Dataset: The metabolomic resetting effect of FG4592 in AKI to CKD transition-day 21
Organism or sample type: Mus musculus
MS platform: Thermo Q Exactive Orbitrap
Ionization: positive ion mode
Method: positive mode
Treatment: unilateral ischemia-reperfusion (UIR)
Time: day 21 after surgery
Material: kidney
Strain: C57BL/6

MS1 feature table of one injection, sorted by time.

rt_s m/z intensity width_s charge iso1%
31 199.2 2.2e6 4 - -
31 313.3 7.4e5 4 - -
31 293.2 4.1e5 4 - -
34 115.0 3.4e6 5 - -
34 111.0 3.1e6 6 1 11
34 102.1 2.1e6 5 - -
34 143.0 1.9e6 5 - -
34 146.1 1.5e6 5 1 11
34 140.0 1.4e6 5 - -
34 112.0 1.3e6 5 - -
34 157.0 1.3e6 5 - -
34 136.1 1.2e6 5 - -
34 83.1 1.0e6 5 - -
34 99.0 1.0e6 10 - -
34 146.1 1.0e6 5 1 16
34 190.0 8.6e5 8 - -
34 114.1 8.3e5 18 - -
34 128.0 8.2e5 15 - -
34 116.0 7.7e5 5 - -
34 166.0 5.5e5 5 - -
34 102.0 5.3e5 11 - -
34 109.0 5.3e5 5 - -
34 179.0 4.7e5 7 - -
34 94.0 4.3e5 5 - -
34 136.0 4.1e5 5 - -
34 105.1 4.1e5 5 - -
34 143.1 3.5e5 15 - -
34 122.1 3.3e5 5 - -
34 137.1 3.3e5 5 - -
34 84.1 3.3e5 6 - -
34 206.1 3.0e5 7 - -
34 158.0 2.9e5 12 - -
34 135.1 2.7e5 12 - -
34 168.0 2.6e5 10 - -
34 180.1 2.3e5 15 - -
35 113.0 3.7e6 36 1 4
35 172.0 2.9e6 10 - -
35 183.0 2.3e6 27 1 8
35 116.1 2.2e6 37 1 8
35 90.1 1.8e6 12 - -
35 130.1 1.8e6 4 - -
35 101.1 1.6e6 4 - -
35 166.1 1.3e6 7 - -
35 187.0 1.1e6 38 1 16
35 86.1 9.7e5 30 - -
35 86.1 8.7e5 38 - -
35 154.1 6.9e5 6 - -
35 90.5 6.4e5 6 - -
35 99.0 5.7e5 23 - -
35 100.1 5.3e5 7 - -
35 223.1 5.1e5 7 - -
35 204.1 4.6e5 24 - -
35 195.1 4.5e5 4 - -
35 99.1 4.1e5 10 - -
35 126.1 3.9e5 25 - -
35 137.1 3.9e5 17 - -
35 168.1 3.5e5 14 - -
35 131.5 2.4e5 7 - -
35 97.5 2.3e5 13 - -
35 165.1 2.1e5 14 - -
35 149.0 1.9e5 19 - -
35 285.0 1.8e5 12 - -
36 151.1 3.0e6 14 1 18
36 170.0 2.9e6 10 - -
36 200.0 2.5e6 13 1 5
36 110.1 1.2e6 19 - -
36 126.1 1.2e6 6 - -
36 136.1 1.1e6 13 - -
36 124.0 1.0e6 6 - -
36 146.1 6.9e5 25 - -
36 125.1 6.2e5 7 - -
36 140.0 4.4e5 35 - -
36 139.1 4.1e5 8 - -
36 237.2 4.0e5 6 - -
36 172.1 3.0e5 33 - -
36 182.1 2.6e5 14 - -
36 176.1 2.4e5 41 - -
36 101.1 2.3e5 10 - -
36 156.0 1.9e5 11 - -
38 155.0 3.6e6 9 1 12
38 115.0 2.7e6 14 - -
38 205.1 2.5e6 12 1 15
38 137.0 2.3e6 10 - -
38 144.1 1.7e6 10 - -
38 136.1 1.3e6 4 - -
38 166.1 1.2e6 14 1 13
38 83.1 7.4e5 11 - -
38 112.1 7.2e5 28 - -
38 223.1 5.6e5 11 - -
38 158.1 4.4e5 31 - -
38 169.1 3.7e5 15 - -
38 149.1 2.1e5 23 - -
39 171.1 2.3e6 8 1 11
39 143.0 1.9e6 8 - -
39 130.1 1.5e6 13 1 8
39 199.2 1.2e6 25 1 10
39 194.1 1.1e6 23 1 10
39 114.1 1.1e6 46 - -
39 114.1 1.1e6 39 - -
39 138.1 8.9e5 10 - -
39 128.0 7.1e5 8 - -
39 158.1 6.9e5 7 - -
39 160.1 6.4e5 37 - -
39 190.1 6.0e5 7 1 24
39 140.1 5.9e5 38 - -
39 111.1 5.5e5 6 - -
39 107.1 5.3e5 17 - -
39 139.1 4.7e5 35 - -
39 224.1 4.6e5 9 - -
39 93.1 3.7e5 39 - -
39 195.1 2.7e5 47 - -
39 162.1 2.7e5 10 - -
39 164.1 2.5e5 14 - -
39 167.0 2.4e5 16 - -
39 134.1 2.4e5 20 - -
39 109.1 2.1e5 19 - -
39 133.1 2.1e5 14 - -
39 222.1 2.1e5 8 - -
39 163.1 2.0e5 13 - -
41 129.1 2.1e6 13 - -
41 126.1 1.3e6 20 1 16
41 123.1 1.3e6 10 - -
41 124.0 1.2e6 31 - -
41 99.1 6.5e5 10 - -
41 154.1 5.0e5 33 - -
41 123.0 4.0e5 7 - -
41 96.0 3.6e5 27 - -
41 195.1 3.4e5 27 - -
41 163.1 2.6e5 35 - -
41 249.1 2.5e5 38 - -
41 113.1 2.4e5 7 - -
41 179.1 2.3e5 20 - -
41 177.1 2.1e5 34 - -
41 117.1 2.0e5 19 - -
41 122.1 2.0e5 41 - -
42 128.1 3.4e6 10 - -
42 137.0 2.3e6 7 - -
42 90.1 1.7e6 23 - -
42 144.1 1.6e6 21 1 7
42 144.1 1.5e6 26 1 7
42 136.1 1.1e6 13 - -
42 391.3 8.8e5 41 - -
42 190.0 6.6e5 33 1 22
42 158.1 6.4e5 35 - -
42 140.1 6.3e5 6 - -
42 142.1 5.5e5 25 - -
42 125.1 4.9e5 29 - -
42 128.1 4.7e5 17 - -
42 169.1 4.7e5 27 - -
42 150.1 3.1e5 34 - -
42 113.1 2.7e5 37 - -
42 181.1 2.6e5 34 - -
42 117.1 2.5e5 13 - -
42 180.1 2.4e5 23 - -
43 132.1 2.9e6 11 1 6
43 171.1 2.3e6 7 - -
43 143.0 2.0e6 6 - -
43 177.0 1.3e6 35 - -
43 156.0 6.2e5 20 - -
43 152.1 5.0e5 16 - -
43 137.1 3.7e5 13 - -
43 174.1 2.4e5 31 - -
45 155.0 1.5e6 6 - -
45 123.1 1.3e6 6 - -
45 147.0 7.5e5 38 - -
45 223.1 5.9e5 10 - -
45 224.1 5.1e5 7 - -
45 158.1 5.0e5 34 - -
45 211.1 2.8e5 9 - -
45 166.1 2.2e5 18 - -
45 97.0 1.9e5 46 - -
45 191.1 1.9e5 12 - -
46 160.0 1.0e6 9 - -
46 138.1 7.5e5 17 - -
46 206.1 3.8e5 6 - -
46 155.1 3.1e5 17 - -
46 140.0 2.1e5 34 - -
48 132.1 2.4e6 6 1 7
48 171.1 2.3e6 6 1 9
48 143.0 1.7e6 7 - -
48 167.1 5.4e5 9 - -
48 131.1 4.3e5 10 - -
48 121.1 3.4e5 12 - -
48 143.1 2.3e5 17 - -
48 117.1 2.1e5 6 - -
48 163.1 2.1e5 38 - -
49 111.1 1.1e6 13 - -
49 130.1 9.8e5 6 - -
49 146.1 7.2e5 12 - -
49 193.0 5.4e5 38 - -
49 99.1 4.3e5 16 - -
51 128.1 2.2e6 26 - -
51 83.1 3.8e5 10 - -
51 170.1 2.9e5 13 - -
51 168.1 2.6e5 13 - -
51 149.0 1.9e5 13 - -
51 139.1 1.9e5 24 - -
52 115.0 1.3e6 17 - -
52 102.1 1.2e6 6 - -
52 129.1 8.3e5 9 - -
52 167.1 2.4e5 28 - -
52 182.1 2.3e5 20 - -
52 174.1 2.3e5 46 - -
54 205.1 2.8e6 6 - -
54 102.1 2.0e6 8 - -
54 123.1 1.5e6 4 - -
54 107.1 4.7e5 6 - -
54 99.0 4.4e5 14 - -
54 163.0 3.1e5 39 - -
54 187.1 3.1e5 23 - -
55 160.0 1.2e6 6 1 16
55 166.1 7.9e5 23 - -
55 152.1 3.8e5 6 - -
55 120.0 2.9e5 38 - -
55 100.1 2.6e5 7 - -
56 127.1 1.3e6 36 - -
56 224.1 6.5e5 14 - -
56 237.2 4.9e5 27 - -
56 211.1 3.1e5 24 - -
56 117.1 2.0e5 13 - -
58 143.0 1.6e6 14 - -
58 99.1 4.7e5 16 - -
58 152.1 4.0e5 6 - -
58 217.2 2.6e5 7 - -
58 139.1 2.2e5 22 - -
58 115.1 2.1e5 12 - -
59 123.1 1.4e6 9 - -
59 129.1 7.7e5 14 - -
59 223.1 6.3e5 24 - -
59 167.1 5.0e5 18 - -
59 107.1 4.7e5 6 - -
59 137.1 2.2e5 14 - -
59 188.1 2.0e5 27 - -
61 205.1 2.7e6 7 - -
61 151.1 1.2e6 9 1 10
61 194.1 7.9e5 7 - -
61 126.1 2.1e5 10 - -
62 130.1 8.8e5 6 - -
62 135.1 3.1e5 39 - -
62 155.1 2.8e5 17 - -
64 137.0 2.6e6 31 - -
64 171.1 2.3e6 27 - -
64 199.2 1.2e6 14 1 7
64 130.1 1.0e6 7 - -
64 136.1 9.7e5 23 - -
64 301.1 9.1e5 38 - -
64 203.2 4.8e5 6 - -
64 153.1 4.4e5 33 - -
64 221.1 4.0e5 7 - -
64 187.1 3.2e5 10 - -
64 392.3 2.9e5 38 - -
64 174.1 2.7e5 15 - -
64 180.1 1.8e5 7 - -
65 205.1 3.1e6 25 - -
65 123.1 1.5e6 9 - -
65 138.1 6.1e5 12 - -
65 179.1 2.5e5 17 - -
65 141.1 2.0e5 17 - -
66 114.0 3.6e6 37 - -
66 183.0 2.7e6 10 - -
66 142.0 2.5e6 32 1 7
66 155.0 1.9e6 7 - -
66 132.0 1.4e6 35 - -
66 112.1 6.3e5 6 - -
66 160.2 3.9e5 10 - -
66 169.1 2.9e5 6 - -
66 173.0 2.4e5 35 - -
66 126.0 2.3e5 24 - -
68 128.0 2.6e6 5 - -
68 151.0 2.5e6 8 - -
68 115.0 8.7e5 13 - -
68 190.1 4.4e5 7 - -
68 112.1 3.7e5 11 - -
68 168.9 3.6e5 4 - -
69 95.0 2.5e6 7 - -
69 170.1 1.3e6 8 - -
69 209.1 8.0e5 8 - -
69 142.1 7.4e5 9 - -
69 99.0 3.6e5 16 - -
69 161.1 2.0e5 15 - -
70 145.0 3.3e6 11 - -
70 186.1 2.2e6 4 1 18
70 103.1 1.8e6 7 - -
70 142.1 1.8e6 5 1 11
70 104.1 1.5e6 13 - -
70 104.1 1.2e6 9 - -
70 193.1 8.5e5 5 - -
70 204.1 8.3e5 7 - -
70 156.0 8.1e5 5 - -
70 116.0 6.4e5 8 - -
70 138.0 6.3e5 16 - -
70 138.1 5.7e5 15 - -
70 388.2 5.7e5 7 - -
70 136.0 4.8e5 32 - -
70 160.0 4.5e5 7 - -
70 168.0 4.4e5 12 - -
70 326.2 4.4e5 8 - -
70 199.1 3.4e5 14 - -
72 111.0 3.6e6 7 - -
72 170.0 3.4e6 5 1 11
72 240.0 3.1e6 7 - -
72 235.0 2.9e6 5 - -
72 186.1 2.8e6 7 1 15
72 217.0 2.6e6 5 - -
72 142.1 2.4e6 5 1 8
72 209.1 2.4e6 7 - -
72 424.0 2.4e6 5 1 45
72 287.0 2.3e6 5 - -
72 121.0 1.9e6 7 - -
72 98.0 1.9e6 7 - -
72 84.0 1.9e6 44 1 9
72 119.0 1.8e6 5 - -
72 103.0 1.8e6 4 - -
72 85.0 1.8e6 7 - -
72 83.0 1.8e6 5 - -
72 426.0 1.7e6 5 - -
72 281.0 1.7e6 7 - -
72 400.9 1.6e6 5 - -
72 197.0 1.5e6 7 - -
72 183.0 1.5e6 5 - -
72 170.0 1.4e6 5 - -
72 147.0 1.4e6 7 - -
72 310.0 1.3e6 5 - -
72 162.0 1.2e6 7 - -
72 347.1 1.2e6 7 - -
72 202.0 1.2e6 7 - -
72 365.1 1.2e6 7 - -
72 88.0 1.2e6 7 - -
72 288.0 1.1e6 5 - -
72 305.0 1.0e6 5 - -
72 142.0 1.0e6 7 1 19
72 203.0 1.0e6 5 - -
72 111.6 1.0e6 7 - -
72 89.0 9.1e5 5 - -
72 289.0 9.1e5 5 - -
72 88.0 9.1e5 5 - -
72 114.6 9.0e5 5 - -
72 401.9 8.9e5 5 - -
72 161.0 8.4e5 7 - -
72 328.0 8.0e5 5 - -
72 231.0 7.6e5 8 - -
72 214.0 7.4e5 4 - -
72 136.0 7.2e5 9 - -
72 165.1 7.1e5 7 - -
72 248.0 6.5e5 7 - -
72 115.0 6.2e5 5 - -
72 102.5 5.9e5 4 - -
72 329.0 5.6e5 7 - -
72 92.0 5.4e5 4 - -
72 237.0 4.2e5 8 - -
72 255.9 4.2e5 5 - -
72 173.1 4.1e5 16 - -
72 211.1 3.9e5 5 - -
72 254.0 3.7e5 9 - -
72 89.5 2.3e5 6 - -
72 161.1 2.3e5 15 - -
72 211.1 2.2e5 8 - -
72 396.0 2.0e5 7 - -
73 106.0 2.8e6 6 1 13
73 103.0 2.4e6 7 - -
73 191.1 2.2e6 6 - -
73 185.0 1.1e6 6 - -
73 183.0 1.1e6 7 - -
73 157.0 8.8e5 7 - -
73 139.0 8.6e5 7 - -
73 176.0 7.2e5 7 - -
73 272.9 7.1e5 8 - -
73 298.2 5.6e5 7 - -
73 165.1 4.0e5 8 - -
73 273.9 3.8e5 7 - -
73 164.1 3.5e5 8 - -
73 204.1 3.4e5 7 - -
74 132.1 2.3e6 7 - -
74 101.0 2.1e6 4 - -
74 83.0 1.1e6 4 - -
74 160.0 1.0e6 11 - -
74 124.0 9.6e5 8 - -
74 116.0 7.0e5 8 - -
74 199.2 3.6e5 8 - -
74 98.1 3.5e5 13 - -
74 109.1 2.1e5 25 - -
76 111.0 2.4e6 9 - -
76 129.1 2.3e6 7 1 18
76 137.1 2.2e6 5 - -
76 215.1 1.7e6 5 - -
76 113.0 1.4e6 8 - -
76 314.1 1.4e6 4 - -
76 325.2 1.4e6 5 - -
76 98.5 1.1e6 5 - -
76 144.1 1.1e6 16 - -
76 157.1 9.4e5 8 - -
76 144.1 6.8e5 5 - -
76 129.0 6.3e5 11 - -
76 204.1 5.5e5 4 - -
76 137.6 5.4e5 7 - -
76 201.1 5.2e5 7 - -
76 223.1 5.0e5 13 - -
76 145.1 4.0e5 9 - -
76 83.1 3.6e5 7 - -
76 163.1 3.2e5 35 - -
